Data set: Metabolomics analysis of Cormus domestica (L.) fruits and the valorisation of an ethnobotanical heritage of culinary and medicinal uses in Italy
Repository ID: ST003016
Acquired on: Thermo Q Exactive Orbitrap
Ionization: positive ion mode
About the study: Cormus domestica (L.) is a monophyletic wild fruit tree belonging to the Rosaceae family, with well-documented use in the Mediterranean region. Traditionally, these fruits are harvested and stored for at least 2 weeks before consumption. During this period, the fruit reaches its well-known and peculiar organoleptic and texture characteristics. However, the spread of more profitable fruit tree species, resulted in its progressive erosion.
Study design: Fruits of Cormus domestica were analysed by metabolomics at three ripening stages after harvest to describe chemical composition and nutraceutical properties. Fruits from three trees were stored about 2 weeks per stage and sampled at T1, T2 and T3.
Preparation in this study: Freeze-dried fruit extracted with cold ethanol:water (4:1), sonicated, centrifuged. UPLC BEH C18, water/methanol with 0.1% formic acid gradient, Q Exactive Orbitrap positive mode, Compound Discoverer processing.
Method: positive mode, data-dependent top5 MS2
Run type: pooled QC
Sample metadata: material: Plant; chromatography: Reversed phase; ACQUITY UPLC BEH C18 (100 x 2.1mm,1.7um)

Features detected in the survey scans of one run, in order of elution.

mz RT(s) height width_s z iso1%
185.153 408 2.5e6 4 - -
230.211 408 6.4e5 3 - -
277.141 409 3.6e6 5 1 13
367.136 409 2.7e6 3 - -
239.162 409 2.1e6 11 1 12
369.188 409 2.0e6 7 1 17
566.427 409 1.7e6 4 2 79
577.418 409 1.7e6 3 - -
453.209 409 1.5e6 4 - -
377.954 409 9.2e5 3 - -
341.157 409 5.6e5 9 - -
195.099 409 3.9e6 4 - -
155.106 409 3.6e6 5 - -
158.154 409 1.9e6 6 - -
320.258 409 1.5e6 3 - -
137.096 409 1.4e6 6 - -
255.159 409 1.2e6 6 - -
195.138 409 7.4e5 30 - -
295.152 410 5.3e6 4 1 17
318.227 410 8.1e5 3 - -
184.133 410 6.1e5 4 - -
480.303 411 5.2e6 3 2 47
485.299 411 4.2e6 3 2 53
481.303 411 3.1e6 3 2 53
332.258 411 1.8e6 3 - -
113.335 411 1.2e6 3 - -
479.801 411 1.2e6 3 - -
484.300 412 5.8e6 3 2 59
509.319 412 2.3e6 5 2 64
486.298 412 2.2e6 3 2 63
506.311 412 1.6e6 3 2 55
475.872 412 1.6e6 5 2 71
103.070 412 1.3e6 3 - -
950.737 412 1.2e6 3 1 45
241.143 412 1.1e6 5 - -
922.706 412 1.1e6 3 - -
103.073 412 1.1e6 3 - -
483.313 412 1.0e6 5 2 47
543.313 412 7.2e5 5 2 65
540.304 412 6.6e5 3 - -
327.141 413 1.8e6 4 - -
486.863 413 1.6e6 6 2 57
315.178 413 1.2e6 6 - -
331.217 413 7.4e5 3 - -
241.029 413 6.7e5 4 - -
219.047 413 6.5e5 3 - -
322.186 413 6.4e5 3 - -
193.120 414 4.0e6 4 - -
153.127 414 3.1e6 4 - -
143.034 414 1.2e6 10 - -
221.114 414 1.1e6 5 - -
263.162 415 1.7e6 4 - -
223.169 415 1.3e6 5 - -
341.157 415 7.5e5 4 - -
422.976 416 9.3e5 2 - -
622.970 416 9.1e5 3 2 79
633.961 416 9.0e5 3 2 76
430.303 416 9.0e5 3 3 84
415.649 416 9.0e5 3 3 74
179.104 416 7.2e5 3 - -
305.136 416 6.9e5 5 - -
171.102 416 6.1e5 23 - -
225.109 417 4.8e6 4 1 13
157.122 417 1.0e6 5 - -
231.159 417 7.2e5 7 - -
181.122 417 2.6e6 4 - -
277.141 417 2.4e6 5 1 15
313.162 417 1.9e6 6 - -
241.177 417 1.8e6 4 - -
239.162 417 1.6e6 5 - -
203.104 417 1.5e6 3 - -
171.138 417 1.2e6 9 - -
445.204 417 5.9e5 4 - -
385.183 418 1.8e6 7 1 19
281.172 418 9.5e5 5 - -
311.146 419 6.3e6 7 1 15
85.028 419 4.8e6 170 - -
173.985 419 3.4e6 12 - -
309.167 419 2.0e6 8 1 16
297.167 419 1.6e6 7 - -
325.162 419 1.3e6 10 - -
169.122 419 1.1e6 42 - -
140.068 419 1.1e6 8 - -
334.222 419 1.0e6 6 - -
337.162 419 9.2e5 5 - -
357.188 419 8.5e5 5 - -
453.209 420 2.5e6 4 - -
279.157 420 2.3e6 6 1 17
455.225 420 6.2e5 37 - -
355.173 421 1.2e6 4 - -
274.201 421 7.4e5 6 - -
291.157 421 6.8e5 14 - -
143.034 422 1.1e6 5 - -
225.185 422 1.0e6 14 - -
1040.745 422 4.3e6 3 1 60
261.206 422 2.1e6 6 - -
237.147 422 1.4e6 11 - -
543.405 422 7.9e5 3 - -
390.801 422 7.6e5 3 - -
453.678 422 7.5e5 3 - -
243.195 422 6.8e5 6 - -
243.159 422 6.2e5 7 - -
289.096 423 2.6e6 4 - -
243.099 423 2.5e6 4 - -
528.859 423 2.1e6 3 2 73
98.984 423 1.6e6 7 - -
234.170 423 1.3e6 4 - -
145.122 423 1.3e6 4 - -
236.185 423 1.1e6 3 - -
266.196 423 9.4e5 4 - -
313.062 423 8.4e5 3 - -
280.212 423 8.0e5 4 - -
305.068 423 7.5e5 3 - -
273.118 423 6.4e5 3 - -
248.185 423 5.6e5 3 - -
233.091 424 1.5e6 6 - -
211.109 424 1.1e6 6 1 24
241.177 425 2.8e6 4 - -
183.174 425 6.9e5 3 - -
201.185 425 6.8e5 6 - -
311.146 426 2.3e6 5 - -
177.088 426 1.3e6 4 - -
425.214 426 1.2e6 48 - -
265.104 427 1.1e6 3 - -
321.167 427 1.1e6 6 - -
369.188 428 2.0e6 7 1 17
313.162 428 2.0e6 6 - -
211.130 428 1.3e6 8 - -
305.136 428 6.6e5 5 - -
427.230 429 2.2e6 6 1 21
265.141 429 2.0e6 5 - -
263.162 429 1.2e6 7 - -
214.089 430 3.3e6 6 1 11
236.071 430 2.5e6 4 - -
207.174 430 8.5e5 7 - -
244.206 430 4.2e6 4 1 17
265.177 430 3.8e6 6 1 13
241.177 430 1.6e6 3 - -
249.148 430 1.2e6 4 - -
149.132 430 7.3e5 11 - -
143.034 431 1.1e6 8 - -
217.120 431 9.4e5 3 - -
383.204 432 2.8e6 5 1 20
283.188 432 2.0e6 4 - -
588.409 432 1.0e6 4 2 70
305.172 432 6.9e5 6 - -
279.157 433 5.6e6 4 1 16
123.080 433 4.9e6 6 1 8
239.164 433 2.8e6 4 1 19
221.153 433 8.3e5 5 - -
300.217 433 6.4e5 5 - -
302.232 433 5.9e5 4 - -
357.188 433 5.6e5 5 - -
277.141 434 3.7e6 4 1 13
439.230 434 1.8e6 11 1 23
469.240 434 7.4e5 3 - -
228.232 434 6.6e5 5 - -
336.289 434 6.1e5 4 - -
217.143 434 5.8e6 5 1 11
203.128 434 3.6e6 5 - -
353.193 434 1.9e6 4 - -
125.096 434 1.4e6 8 - -
311.183 434 1.3e6 9 - -
185.117 434 8.1e5 4 - -
401.214 436 5.8e6 4 1 19
235.169 436 9.2e5 5 - -
265.104 437 5.8e6 3 1 13
293.172 437 4.6e6 8 - -
271.190 437 1.1e6 9 - -
135.982 437 1.1e6 109 - -
469.204 437 8.2e5 5 - -
263.125 437 7.8e5 6 - -
334.274 438 3.4e6 3 1 22
307.151 438 2.2e6 8 1 17
261.146 438 2.2e6 4 - -
209.151 438 2.0e6 4 - -
327.178 438 1.0e6 9 - -
151.148 438 9.0e5 4 - -
285.169 438 8.7e5 7 - -
169.159 438 6.7e5 4 - -
135.080 438 6.6e5 6 - -
144.138 439 2.8e6 4 - -
209.114 439 2.6e6 7 - -
241.141 439 3.4e6 5 1 15
187.133 439 1.7e6 5 - -
201.148 439 6.1e5 8 - -
239.162 440 3.9e6 4 - -
223.130 440 1.8e6 32 - -
199.169 440 1.2e6 9 - -
513.267 440 8.3e5 4 - -
143.034 441 1.1e6 9 - -
252.157 441 9.7e5 3 - -
230.175 441 9.3e5 3 - -
294.176 441 7.9e5 8 - -
212.164 441 7.4e5 3 - -
644.952 443 1.6e6 3 2 71
139.054 443 1.4e6 188 - -
337.198 443 1.4e6 6 - -
443.225 443 8.7e5 30 - -
244.227 443 7.6e5 3 - -
195.078 443 2.4e6 3 - -
239.125 443 1.6e6 5 - -
319.188 443 9.3e5 6 - -
173.096 443 7.8e5 3 - -
297.206 443 5.7e5 6 - -
381.188 444 1.7e6 5 1 17
265.177 445 5.1e6 3 1 13
235.130 446 8.6e5 6 - -
389.251 447 1.6e6 7 1 18
367.172 447 1.1e6 42 - -
128.980 447 9.8e5 130 - -
191.164 447 6.9e6 3 1 10
353.193 447 2.2e6 4 - -
192.138 447 1.9e6 3 - -
236.222 447 1.5e6 3 - -
115.112 447 1.1e6 3 - -
203.049 447 1.0e6 11 - -
251.125 448 3.6e6 4 1 12
179.104 448 1.9e6 4 - -
157.122 448 1.2e6 5 - -
246.170 448 1.1e6 3 - -
261.110 448 9.0e5 5 - -
229.143 448 8.0e5 5 - -
293.136 449 1.4e6 4 - -
178.122 449 6.4e5 21 - -
295.152 450 2.0e6 5 - -
429.246 450 1.0e6 5 - -
179.107 450 8.4e5 4 - -
216.196 450 6.1e5 3 - -
259.154 450 6.0e5 3 - -
701.493 451 2.2e6 4 2 95
255.156 451 1.9e6 5 - -
281.136 451 1.7e6 4 - -
365.193 451 1.3e6 8 - -
679.512 451 1.2e6 4 2 81
690.502 451 1.0e6 4 2 79
336.289 451 7.6e5 15 - -
237.146 451 2.4e6 4 - -
275.162 451 1.3e6 5 - -
221.151 451 1.3e6 4 - -
253.180 451 1.2e6 6 - -
199.169 451 1.2e6 5 - -
229.180 451 8.2e5 3 - -
215.164 451 6.2e5 5 - -
151.148 452 8.1e5 3 - -
193.120 452 6.0e5 6 - -
369.188 453 5.8e6 7 1 19
265.177 453 3.7e6 6 1 15
272.258 453 7.3e5 9 - -
241.141 454 2.3e6 5 - -
199.130 454 1.5e6 6 - -
187.133 454 8.6e5 6 - -
360.289 454 5.8e5 3 - -
163.039 455 4.8e6 3 - -
181.049 455 3.9e6 3 - -
263.162 455 2.6e6 4 - -
385.219 455 1.7e6 5 - -
268.154 455 1.3e6 3 - -
241.177 455 8.8e5 8 - -
471.220 455 7.4e5 6 - -
281.172 456 4.2e6 9 1 15
758.035 456 2.5e6 4 2 87
265.141 456 1.7e6 4 - -
173.165 456 1.3e6 3 - -
736.054 456 1.2e6 4 2 86
141.127 456 1.0e6 7 - -
225.148 456 8.4e5 5 - -
429.246 456 8.4e5 6 - -
747.044 457 9.1e5 6 2 96
197.115 457 7.8e5 4 - -
172.169 458 1.3e6 3 - -
261.146 458 1.0e6 4 - -
209.154 458 7.9e5 6 - -
395.167 459 1.9e6 3 - -
162.991 459 1.3e6 14 - -
228.232 459 6.8e5 4 - -
246.243 459 5.9e5 6 - -
239.125 460 2.3e6 4 - -
293.136 460 1.2e6 4 - -
221.114 460 8.0e5 3 - -
335.183 460 1.3e6 17 - -
115.039 460 1.1e6 20 - -
447.220 461 1.5e6 3 - -
814.577 462 2.1e6 4 2 95
232.191 462 8.3e5 3 - -
385.183 462 6.3e5 3 - -
151.148 463 3.8e6 4 - -
229.180 463 3.0e6 4 - -
169.158 463 1.7e6 4 - -
215.164 463 1.4e6 5 - -
528.733 463 9.8e5 5 3 102
550.715 463 8.5e5 4 3 108
792.595 463 7.1e5 4 2 83
259.130 463 6.2e5 7 - -
186.221 464 2.1e6 4 - -
369.225 464 6.8e5 6 - -
263.162 464 2.3e6 4 - -
183.138 464 7.2e5 6 - -
363.177 464 7.0e5 10 - -
193.159 464 6.6e5 4 - -
185.153 464 6.1e5 6 - -
125.986 465 4.5e6 75 - -
233.151 465 1.2e6 4 - -
244.227 465 1.2e6 3 - -
437.214 465 6.8e5 11 - -
336.289 465 6.6e5 3 - -
186.981 465 6.4e5 151 - -
261.146 466 1.2e6 7 - -
143.033 466 1.1e6 5 - -
247.130 466 7.3e5 3 - -
239.161 467 4.1e6 3 - -
223.168 467 1.9e6 6 - -
241.141 467 1.6e6 10 - -
162.991 467 1.3e6 11 - -
197.154 467 1.1e6 9 - -
871.119 467 8.8e5 3 2 103
588.409 468 1.0e6 5 3 106
566.427 468 1.0e6 5 3 118
573.755 468 7.6e5 3 3 80
205.158 468 7.2e5 5 - -
359.204 468 7.1e5 3 - -
237.185 468 1.3e6 6 - -
277.177 469 6.4e6 5 1 15
255.195 469 3.4e6 5 1 19
184.985 469 1.5e6 165 - -
539.209 469 1.4e6 3 - -
325.162 469 1.1e6 5 - -
300.253 469 6.8e5 6 - -
272.222 469 5.7e5 4 - -
172.206 470 9.8e5 3 - -
321.203 470 7.5e5 5 - -
207.174 470 5.8e5 7 - -
277.141 471 3.2e6 4 1 13
255.159 471 2.4e6 5 - -
74.060 471 1.0e6 274 - -
203.049 471 1.0e6 5 - -
143.034 471 9.5e5 12 - -
272.186 471 7.2e5 3 - -
334.274 471 6.7e5 6 - -
278.028 472 1.8e6 4 - -
256.046 472 1.6e6 4 - -
626.104 472 1.0e6 4 3 97
604.122 472 6.1e5 3 3 120
367.209 472 9.6e5 45 - -
339.214 472 6.1e5 15 - -
267.193 473 3.0e6 4 - -
115.039 473 1.0e6 51 - -
336.289 473 7.7e5 5 - -
423.235 474 8.5e5 18 - -
226.180 475 5.2e6 3 - -
289.177 475 6.6e5 4 - -
663.799 475 6.2e5 3 3 99
346.310 476 6.4e6 9 1 25
202.216 476 1.3e6 4 - -
187.180 476 8.6e5 3 - -
211.130 477 1.6e6 3 - -
162.991 477 1.3e6 15 - -
297.196 477 9.1e5 6 - -
237.146 477 2.4e6 6 - -
351.178 477 2.3e6 9 1 20
249.185 477 1.6e6 4 - -
240.051 477 1.2e6 4 - -
229.180 477 1.2e6 6 - -
210.999 477 1.0e6 3 - -
271.167 477 9.3e5 3 - -
215.164 477 6.3e5 7 - -
262.033 478 2.3e6 4 - -
228.196 479 6.6e6 4 1 13
250.178 479 5.8e6 4 1 13
247.130 479 2.2e6 4 - -
165.127 479 1.5e6 4 - -
225.148 479 1.0e6 6 - -
228.232 479 9.5e5 4 - -
266.152 479 6.2e5 3 - -
279.093 480 5.2e6 4 1 19
301.075 480 3.1e6 4 1 18
249.146 480 8.3e5 6 - -
323.146 480 5.8e5 7 - -
447.293 481 1.4e6 6 1 21
129.052 482 4.6e6 102 1 6
295.188 482 1.8e6 5 - -
225.196 482 1.0e6 3 - -
226.122 483 2.7e6 4 - -
248.104 483 2.3e6 4 - -
347.183 483 1.0e6 6 - -
198.185 483 8.7e5 4 - -
323.183 483 8.5e5 26 - -
335.219 483 7.7e5 6 - -
325.200 483 6.5e5 19 - -
194.151 484 3.3e6 4 - -
151.950 485 1.9e6 201 - -
223.168 485 1.5e6 6 - -
153.948 485 1.4e6 245 - -
321.167 485 9.5e5 5 - -
363.214 485 7.2e5 9 - -
239.125 485 6.2e6 4 1 12
217.143 485 2.8e6 4 - -
245.151 485 1.7e6 6 1 15
383.168 485 1.5e6 3 - -
411.235 485 7.9e5 13 - -
